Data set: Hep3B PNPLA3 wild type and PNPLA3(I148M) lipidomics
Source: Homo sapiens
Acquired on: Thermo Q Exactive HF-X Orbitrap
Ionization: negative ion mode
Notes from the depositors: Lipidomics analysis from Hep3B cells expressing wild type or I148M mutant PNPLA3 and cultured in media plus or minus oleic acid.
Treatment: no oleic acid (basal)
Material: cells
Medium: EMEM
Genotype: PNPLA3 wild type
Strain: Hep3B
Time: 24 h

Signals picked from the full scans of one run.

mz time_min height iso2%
665.536 15.12 9.2e5 11
725.642 15.12 5.5e5 -
467.447 15.12 4.6e5 -
384.935 15.15 6.0e5 -
796.587 15.23 6.9e5 -
822.603 15.26 5.7e5 13
870.668 15.27 1.1e6 17
226.978 15.32 7.0e5 -
1466.910 15.33 6.3e5 42
817.645 15.37 1.4e6 -
778.576 15.42 1.6e6 14
1178.778 15.42 9.0e5 33
990.710 15.42 5.0e5 19
732.577 15.44 2.4e6 11
664.589 15.44 1.6e6 11
1263.830 15.46 2.2e6 30
890.640 15.49 5.6e5 34
706.561 15.52 2.8e6 10
638.573 15.52 2.6e6 10
843.660 15.61 1.9e6 19
680.576 15.61 8.3e5 37
1016.726 15.61 3.8e5 20
1052.692 15.61 3.7e5 29
758.592 15.63 1.1e7 14
690.604 15.63 1.1e7 13
707.595 15.63 9.3e5 11
644.599 15.63 5.4e5 13
854.673 15.66 6.4e6 17
922.660 15.66 1.4e6 17
808.667 15.66 3.8e5 17
638.573 15.67 2.6e6 11
706.561 15.67 2.5e6 10
781.608 15.67 8.6e5 -
713.620 15.70 9.0e5 -
793.629 15.71 1.0e6 -
813.598 15.73 2.3e6 13
798.604 15.73 1.2e6 -
797.603 15.73 1.1e6 -
725.642 15.73 7.2e5 -
857.676 15.74 3.2e7 16
925.663 15.74 2.6e6 19
797.656 15.76 1.2e6 15
993.650 15.76 7.0e5 20
772.586 15.77 2.9e6 12
846.601 15.80 4.3e5 -
664.589 15.82 8.2e6 11
732.576 15.82 6.0e6 11
1166.778 15.82 1.0e6 25
618.582 15.82 5.2e5 13
828.658 15.86 6.8e6 17
896.645 15.86 1.6e6 14
782.651 15.86 4.6e5 -
848.617 15.92 1.4e6 17
860.639 15.97 9.1e5 -
886.655 15.97 4.8e5 19
831.660 16.00 1.5e7 15
899.647 16.00 1.3e6 18
771.637 16.01 6.0e5 -
861.642 16.06 4.9e5 -
746.590 16.09 3.2e6 12
678.604 16.09 3.1e6 11
1383.872 16.09 1.6e6 36
705.576 16.10 5.1e5 -
637.589 16.10 4.3e5 -
834.622 16.12 4.7e5 -
822.602 16.13 3.8e6 16
854.673 16.13 1.6e6 21
1196.789 16.13 7.7e5 32
922.661 16.13 4.1e5 25
746.615 16.27 5.3e5 9
652.589 16.28 1.2e6 13
720.576 16.28 1.2e6 9
857.676 16.31 1.1e7 25
925.663 16.34 9.3e5 -
1180.794 16.42 4.8e6 29
1248.780 16.42 6.6e5 26
692.620 16.46 5.6e5 12
842.673 16.48 2.1e6 16
910.660 16.48 4.0e5 30
678.604 16.49 2.3e6 13
746.589 16.49 9.0e5 17
871.692 16.49 5.8e5 -
874.701 16.51 4.2e5 22
692.620 16.66 2.7e7 12
760.608 16.66 1.7e7 13
682.591 16.66 1.8e6 39
709.611 16.66 1.6e6 13
646.614 16.66 1.4e6 10
676.625 16.66 6.0e5 14
1018.742 16.67 8.4e5 25
806.603 16.70 6.5e5 19
1011.871 16.72 6.1e5 27
1079.859 16.73 5.1e5 25
845.676 16.75 4.6e6 16
872.684 16.75 1.3e6 16
913.663 16.76 4.8e5 16
882.704 16.81 9.0e5 19
718.598 16.81 6.2e5 10
650.610 16.82 7.0e5 10
666.605 16.84 1.3e7 11
734.592 16.84 9.1e6 12
656.576 16.84 1.2e6 34
683.595 16.84 9.4e5 10
620.599 16.84 6.8e5 12
826.634 16.93 3.9e5 16
874.634 17.01 5.7e5 -
856.689 17.02 1.4e7 17
924.676 17.02 3.3e6 20
873.677 17.02 5.1e5 21
810.682 17.04 8.1e5 16
692.620 17.07 1.8e7 14
760.608 17.07 1.4e7 14
709.611 17.07 1.2e6 12
646.614 17.07 9.5e5 11
806.598 17.07 4.4e5 22
682.592 17.08 1.4e6 36
885.707 17.08 1.3e6 18
384.935 17.13 4.8e5 -
706.636 17.19 7.5e5 12
774.623 17.19 7.2e5 16
850.633 17.25 2.3e6 17
1011.871 17.31 1.2e6 27
1079.858 17.31 8.0e5 31
859.692 17.32 1.9e7 16
927.679 17.32 1.9e6 17
799.668 17.32 6.4e5 15
800.618 17.32 6.3e5 15
995.666 17.32 5.4e5 20
680.620 17.38 5.3e6 12
748.608 17.38 3.9e6 12
670.591 17.40 3.8e5 38
1310.121 17.46 3.9e5 53
706.636 17.59 4.4e5 12
720.652 17.65 2.0e6 13
788.639 17.65 1.6e6 13
652.625 17.68 4.6e5 11
684.607 17.85 2.7e6 38
648.630 17.85 2.0e6 10
711.626 17.85 1.9e6 12
678.641 17.85 1.5e6 12
808.613 17.85 6.6e5 25
694.636 17.87 3.8e7 13
762.623 17.87 2.0e7 12
884.720 17.90 1.3e6 18
873.707 17.93 4.0e5 17
828.649 18.04 6.1e5 15
708.652 18.08 3.7e5 -
696.652 18.15 3.9e5 15
1369.917 18.18 1.2e6 39
1395.932 18.29 2.0e6 43
708.652 18.30 9.1e5 17
776.639 18.30 5.5e5 19
1421.948 18.41 1.8e6 41
887.723 18.42 3.8e5 -
1447.964 18.51 8.6e5 -
680.656 18.56 9.7e5 12
1371.932 18.62 1.1e6 42
722.667 18.63 1.9e6 14
790.655 18.63 8.8e5 14
1397.948 18.69 3.2e6 42
1419.930 18.69 5.7e5 -
1423.964 18.78 3.9e6 41
1445.946 18.78 6.5e5 -
1449.979 18.90 1.9e6 43
1411.964 18.94 3.9e5 42
1399.963 19.09 1.6e6 39
1425.980 19.15 3.4e6 44
1447.962 19.15 6.2e5 -
1451.995 19.23 2.5e6 46
1473.977 19.23 4.6e5 -
228.905 19.28 3.8e5 -
1401.979 19.53 4.6e5 41
1427.994 19.56 8.9e5 38
1454.009 19.59 7.4e5 41
226.978 19.65 1.8e6 -
264.934 19.67 5.4e5 -
249.963 19.68 1.8e6 -
271.016 19.68 9.6e5 -
378.918 19.68 3.8e5 -
1403.995 19.95 5.4e5 36
368.961 19.96 5.1e5 -
813.598 20.07 3.7e5 15
384.935 20.14 3.2e6 -
520.910 20.14 2.2e6 -
452.923 20.14 4.4e5 -
901.750 20.20 5.1e5 18
875.735 20.21 1.1e6 17
849.719 20.23 6.0e5 17
242.943 20.26 6.8e5 -
264.934 20.29 7.1e5 -
310.931 20.29 4.4e5 -
248.960 20.30 4.0e7 -
452.923 20.33 5.2e5 -
520.910 20.41 2.6e6 3
248.972 20.42 5.6e5 -
384.935 20.48 3.6e6 2
368.961 20.51 5.9e5 -
929.782 20.68 6.8e5 20
903.766 20.71 2.3e6 20
877.750 20.74 2.0e6 19
264.934 20.80 7.0e5 9
248.972 20.81 5.2e5 -
232.986 20.83 5.0e5 -
384.935 20.94 3.8e6 -
452.923 20.94 4.9e5 5
520.910 20.96 2.9e6 -
368.961 20.96 6.5e5 -
248.972 20.97 4.9e5 -
248.960 21.12 4.1e7 1
264.934 21.14 7.7e5 -
931.798 21.17 5.1e5 20
905.782 21.20 7.1e5 22
316.948 21.25 1.2e6 -
248.972 21.58 5.1e5 -
329.033 21.58 4.4e5 -
384.935 21.59 4.0e6 2
520.910 21.62 3.3e6 2
368.961 21.64 6.5e5 -
368.961 21.95 5.0e5 -
248.960 21.98 2.4e7 1
384.935 21.98 3.4e6 2
520.910 21.98 2.7e6 -
226.978 21.98 9.9e5 -
271.016 21.98 4.9e5 -
813.598 22.17 6.3e5 13
329.033 22.17 4.0e5 -
797.603 22.17 3.7e5 16
248.972 22.38 4.3e5 -
248.973 22.44 4.2e5 -
746.614 23.31 1.1e6 -
730.619 23.36 9.3e5 -
745.611 24.04 2.2e6 -
729.616 24.04 1.9e6 -
725.642 24.04 6.0e5 -
527.467 24.04 4.6e5 -
813.598 24.47 1.1e6 -
814.601 24.53 5.8e5 6
798.606 24.56 4.1e5 -
797.603 24.73 7.7e5 -
212.910 24.96 3.7e5 -
231.931 24.98 7.8e5 -
452.923 25.03 8.3e5 -
588.898 25.03 5.1e5 5
316.948 25.04 2.2e6 2
332.922 25.04 4.8e5 -
378.918 25.04 4.7e5 -
264.934 25.04 3.9e5 -
226.966 25.06 1.1e6 14
294.953 25.06 7.7e5 12
310.931 25.06 6.4e5 3
362.941 25.06 5.3e5 12
242.943 25.07 1.0e6 2
304.914 25.17 6.7e5 3
